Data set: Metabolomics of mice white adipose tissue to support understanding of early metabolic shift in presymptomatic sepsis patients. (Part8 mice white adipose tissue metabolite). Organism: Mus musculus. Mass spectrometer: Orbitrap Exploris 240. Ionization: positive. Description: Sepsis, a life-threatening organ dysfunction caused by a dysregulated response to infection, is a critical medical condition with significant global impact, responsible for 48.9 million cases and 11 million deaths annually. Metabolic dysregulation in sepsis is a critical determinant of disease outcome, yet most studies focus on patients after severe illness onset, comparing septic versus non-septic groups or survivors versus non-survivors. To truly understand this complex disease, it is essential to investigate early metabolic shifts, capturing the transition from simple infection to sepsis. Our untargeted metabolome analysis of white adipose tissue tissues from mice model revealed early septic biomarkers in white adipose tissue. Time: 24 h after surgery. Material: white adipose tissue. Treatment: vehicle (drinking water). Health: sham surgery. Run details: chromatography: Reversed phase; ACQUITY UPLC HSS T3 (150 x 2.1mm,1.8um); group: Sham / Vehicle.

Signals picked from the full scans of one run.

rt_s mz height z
434 233.115 3.4e5 -
434 665.420 3.2e5 2
434 145.101 2.4e5 -
434 163.977 2.3e5 -
434 449.624 1.7e5 -
434 257.137 1.1e5 -
434 279.159 9.7e4 -
434 253.142 9.5e4 -
434 180.102 9.3e4 -
434 297.204 8.7e4 -
434 233.175 8.3e4 -
434 135.102 6.1e4 -
435 121.050 5.2e5 -
435 98.984 3.6e5 -
435 687.433 2.3e5 2
435 235.154 1.9e5 -
435 131.107 1.5e5 -
435 75.044 1.4e5 -
435 118.979 1.2e5 -
435 239.126 9.6e4 -
435 205.086 8.5e4 -
435 207.138 7.6e4 -
435 460.780 6.4e4 -
435 127.015 5.9e5 -
435 709.446 2.0e5 -
435 225.148 1.3e5 -
435 295.152 8.9e4 -
435 127.112 8.0e4 -
436 336.165 4.5e5 -
436 382.837 1.3e5 -
436 226.952 9.5e4 -
437 179.961 5.9e5 -
437 163.060 4.3e5 -
437 181.071 3.7e5 -
437 133.065 3.1e5 -
437 189.037 2.6e5 -
437 193.122 2.5e5 -
437 236.907 1.8e5 -
437 264.873 1.7e5 -
437 171.102 6.2e5 -
437 223.130 5.6e5 -
437 133.101 5.0e5 -
437 93.070 4.5e5 -
437 202.144 4.3e5 -
437 123.117 4.2e5 -
437 183.138 2.1e5 -
439 837.401 6.2e5 -
439 195.138 3.5e5 -
439 837.255 5.3e5 -
439 771.282 4.1e5 -
440 83.086 5.4e5 -
440 195.099 5.4e5 -
440 173.117 4.1e5 -
440 751.535 4.1e5 -
440 841.111 3.0e5 -
440 887.899 2.9e5 -
440 751.486 2.5e5 -
440 770.944 6.4e5 -
440 792.108 5.8e5 -
443 186.149 6.3e5 -
444 201.148 6.2e5 -
444 165.127 5.0e5 -
444 341.244 4.1e5 -
444 113.096 6.1e5 -
444 119.086 5.0e5 -
444 225.043 4.8e5 -
444 819.943 4.7e5 -
445 187.133 3.5e5 -
445 209.115 2.0e5 -
446 136.022 1.8e5 -
446 277.128 3.9e5 -
447 219.138 3.3e5 -
447 169.086 1.8e5 -
448 219.047 6.0e5 -
448 331.209 2.7e5 -
449 255.157 5.4e5 -
449 249.112 2.2e5 -
450 775.434 3.9e5 -
450 167.107 4.6e5 -
450 963.292 2.4e5 -
450 195.101 2.3e5 -
450 780.398 1.8e5 -
452 293.196 5.5e5 -
452 211.133 2.2e5 -
452 304.175 1.9e5 -
452 101.060 2.8e5 -
452 241.142 2.2e5 -
453 88.021 4.2e5 -
453 100.076 2.3e5 -
454 249.112 3.5e5 -
454 209.116 2.2e5 -
454 179.064 1.4e5 -
455 109.065 5.5e5 -
455 392.233 4.6e5 -
455 315.134 3.9e5 -
456 215.164 2.5e5 -
456 226.951 1.5e5 -
456 253.142 1.4e5 -
456 729.264 5.2e5 -
456 729.390 5.1e5 -
456 777.815 4.7e5 -
456 833.222 4.6e5 -
456 729.449 4.2e5 -
456 728.444 3.9e5 -
456 179.143 3.0e5 -
456 749.947 2.1e5 -
456 227.164 1.7e5 -
457 417.265 4.9e5 -
457 714.376 4.7e5 -
457 238.178 4.6e5 -
457 729.325 3.9e5 -
457 772.471 3.5e5 -
457 217.143 2.8e5 -
458 99.044 4.0e5 -
458 213.149 3.1e5 -
458 84.960 1.6e5 -
458 88.022 2.4e5 -
458 183.078 1.7e5 -
459 353.266 1.9e5 -
459 139.112 1.9e5 -
459 194.116 1.7e5 -
459 163.039 1.7e5 -
460 820.052 5.3e5 -
460 571.356 4.6e5 -
460 848.528 4.3e5 -
460 593.370 3.6e5 -
460 735.458 3.0e5 -
460 245.115 3.0e5 -
460 271.190 2.5e5 -
460 311.183 2.3e5 -
460 186.149 6.5e5 -
460 187.133 4.8e5 -
460 819.854 3.9e5 -
460 137.096 3.0e5 -
460 209.115 3.0e5 -
460 173.117 2.4e5 -
460 381.298 1.9e5 -
460 251.200 1.7e5 -
461 144.138 6.3e5 -
461 812.192 6.0e5 -
461 812.440 6.0e5 -
461 279.204 4.6e5 -
461 201.148 3.4e5 -
461 153.127 2.5e5 -
461 389.251 2.2e5 -
461 167.091 1.6e5 -
461 179.107 1.5e5 -
462 261.110 2.9e5 -
462 239.128 2.9e5 -
462 69.070 1.4e5 -
462 436.254 1.7e5 -
462 117.091 1.7e5 -
463 235.169 2.6e5 -
464 200.164 4.9e5 -
464 267.195 4.9e5 -
464 273.110 4.7e5 -
464 264.873 2.2e5 -
464 281.173 1.9e5 -
464 391.284 1.6e5 -
464 221.117 4.8e5 -
464 192.138 4.8e5 -
464 249.185 3.0e5 -
464 88.968 2.4e5 -
465 199.180 5.3e5 -
465 90.977 3.5e5 -
466 782.570 4.2e5 -
466 133.101 4.0e5 -
466 246.222 3.4e5 -
466 151.148 3.1e5 -
466 832.441 2.9e5 -
466 382.837 2.4e5 -
466 85.065 2.0e5 -
466 95.085 5.6e5 -
466 203.086 4.0e5 -
466 780.414 3.6e5 -
466 97.101 3.3e5 -
466 119.086 2.2e5 -
467 821.902 5.5e5 -
467 712.247 5.2e5 -
467 889.809 4.7e5 3
467 127.112 4.1e5 -
467 863.985 3.3e5 -
467 712.115 2.4e5 -
468 763.121 6.5e5 -
468 821.823 5.4e5 -
468 255.158 5.2e5 -
468 123.080 3.3e5 -
468 931.325 3.0e5 -
468 221.154 2.3e5 -
468 859.607 6.0e5 -
468 195.138 4.4e5 -
468 798.494 4.0e5 -
468 617.357 3.9e5 -
468 217.143 2.7e5 -
468 255.195 2.6e5 -
468 863.756 2.4e5 -
468 116.107 1.8e5 -
469 191.164 6.4e5 -
469 859.992 6.2e5 -
469 798.279 5.7e5 -
469 259.130 5.7e5 -
469 859.762 5.7e5 -
469 798.638 5.0e5 -
469 931.242 4.7e5 -
469 175.112 4.5e5 -
469 269.175 2.6e5 -
469 271.190 1.7e5 -
469 336.931 1.4e5 -
469 798.350 6.4e5 -
469 859.838 5.4e5 -
469 931.072 2.9e5 3
469 153.091 1.4e5 -
469 191.143 1.3e5 -
470 237.079 5.3e5 -
470 264.055 4.0e5 -
470 183.138 3.0e5 -
470 212.165 1.8e5 -
471 241.141 5.9e5 -
471 240.196 5.5e5 -
471 225.148 4.5e5 -
471 215.164 4.3e5 -
471 201.149 3.9e5 -
471 200.165 1.7e5 -
471 99.044 1.6e5 -
471 130.963 1.4e5 -
471 308.170 6.2e5 -
471 442.337 4.8e5 -
471 237.147 4.5e5 -
471 137.132 3.2e5 -
471 100.076 3.1e5 -
471 185.154 2.4e5 -
471 211.133 1.6e5 -
471 97.065 1.4e5 -
472 102.091 3.1e5 -
472 265.143 2.9e5 -
472 247.133 2.7e5 -
472 281.174 1.8e5 -
472 151.112 1.4e5 -
472 215.093 1.2e5 -
473 783.573 2.1e5 -
473 268.238 2.1e5 -
473 172.152 1.4e5 -
473 225.185 1.3e5 -
473 325.199 1.3e5 -
473 167.143 1.3e5 -
473 98.984 6.1e5 -
473 254.994 5.3e5 -
473 176.989 4.8e5 -
473 450.825 1.8e5 -
473 365.303 1.2e5 -
474 392.228 5.8e5 -
474 244.206 4.2e5 -
474 198.185 1.2e5 -
475 822.565 2.5e5 -
475 415.212 2.4e5 -
475 253.143 2.1e5 -
475 197.154 3.9e5 -
475 308.186 3.7e5 -
475 822.442 2.7e5 -
475 223.117 2.2e5 -
475 179.143 1.9e5 -
475 183.174 1.8e5 -
475 231.138 1.4e5 -
476 266.139 5.1e5 -
476 210.185 2.7e5 -
476 226.951 1.6e5 -
476 388.254 1.4e5 -
477 242.211 5.0e5 -
477 803.159 2.8e5 -
477 803.301 2.2e5 -
477 125.096 1.2e5 -
477 255.195 1.2e5 -
477 163.148 1.1e5 -
477 283.190 1.8e5 -
477 181.159 1.6e5 -
478 396.274 3.3e5 -
478 163.075 1.9e5 -
478 936.684 1.8e5 -
478 317.172 1.8e5 -
478 703.016 1.8e5 -
478 802.873 1.7e5 -
478 212.165 1.1e5 -
479 97.101 5.2e5 -
479 135.080 5.1e5 -
479 369.384 4.0e5 -
479 179.107 3.8e5 -
479 277.179 3.6e5 -
479 263.164 2.1e5 -
479 803.445 1.9e5 -
479 221.117 1.7e5 -
479 309.204 5.2e5 -
479 427.317 3.7e5 -
479 187.148 3.3e5 -
479 205.159 3.0e5 -
479 120.102 1.2e5 -
480 240.196 2.1e5 -
481 213.149 3.6e5 -
481 307.188 2.5e5 -
481 207.174 1.9e5 -
481 277.201 1.8e5 -
481 139.112 1.5e5 -
481 425.363 1.1e5 -
481 376.298 5.4e5 -
481 384.274 3.5e5 -
481 285.206 3.4e5 -
481 267.195 2.5e5 -
481 241.143 2.4e5 -
481 281.211 1.5e5 -
482 295.190 5.7e5 -
482 318.281 4.6e5 -
482 446.238 3.6e5 -
482 355.246 3.1e5 -
482 213.185 2.4e5 -
482 297.242 2.3e5 -
482 279.232 2.0e5 -
482 313.077 1.2e5 -
482 137.096 1.0e5 -
483 299.062 2.8e5 -
483 88.968 2.2e5 -
483 539.229 2.0e5 -
483 287.233 1.7e5 -
483 500.379 1.6e5 -
483 521.657 1.5e5 -
483 194.116 2.2e5 -
483 196.170 1.8e5 -
483 119.959 1.5e5 -
483 228.232 1.2e5 -
483 123.092 1.2e5 -
484 314.850 3.0e5 -
484 210.185 2.3e5 -
484 258.206 1.7e5 -
484 83.060 1.5e5 -
485 460.270 4.7e5 -
485 319.175 4.2e5 -
485 281.138 3.5e5 -
485 223.169 3.4e5 -
485 217.106 1.8e5 -
485 397.272 1.3e5 -
485 233.175 1.2e5 -
485 235.132 1.0e5 -
485 163.075 8.3e4 -
485 359.316 6.3e5 -
485 173.154 4.0e5 -
485 184.170 3.7e5 -
485 341.305 3.7e5 -
485 271.188 3.4e5 -
485 251.173 2.5e5 -
485 117.091 1.7e5 -
485 281.247 1.5e5 -
485 90.091 1.4e5 -
485 241.180 1.3e5 -
485 127.112 9.0e4 -
486 254.211 4.3e5 -
486 236.165 3.5e5 -
486 272.222 3.5e5 -
486 620.363 3.2e5 -
486 115.112 2.2e5 -
486 784.583 1.7e5 -
486 217.068 1.5e5 -
486 71.086 1.3e5 -
487 225.091 2.5e5 -
487 258.279 2.2e5 -
487 277.201 1.3e5 -
487 333.300 1.3e5 -
487 214.253 5.1e5 -
487 382.301 3.4e5 -
487 283.188 2.5e5 -
487 175.148 1.5e5 -
487 265.179 1.2e5 -
488 143.070 4.6e5 -
488 331.217 3.6e5 -
488 304.248 2.1e5 -
488 85.065 1.8e5 -
488 289.178 1.8e5 -
488 128.107 1.2e5 -
488 137.132 9.9e4 -
488 246.862 8.5e4 -
489 253.180 4.1e5 -
489 706.328 3.4e5 -
489 377.300 2.9e5 -
489 111.044 2.9e5 -
489 253.141 2.3e5 -
489 130.963 1.7e5 -
489 226.217 1.6e5 -
489 115.075 1.4e5 -
489 91.054 1.1e5 -
489 167.143 1.1e5 -
489 190.077 9.9e4 -
489 427.267 8.8e4 -
489 153.127 3.7e5 -
489 135.117 3.6e5 -
489 177.127 3.6e5 -
489 219.174 3.5e5 -
489 200.237 3.2e5 -
489 149.132 2.2e5 -
489 604.369 1.3e5 -
489 98.096 1.1e5 -
490 310.235 6.4e5 -
490 294.206 4.3e5 -
490 149.096 4.0e5 -
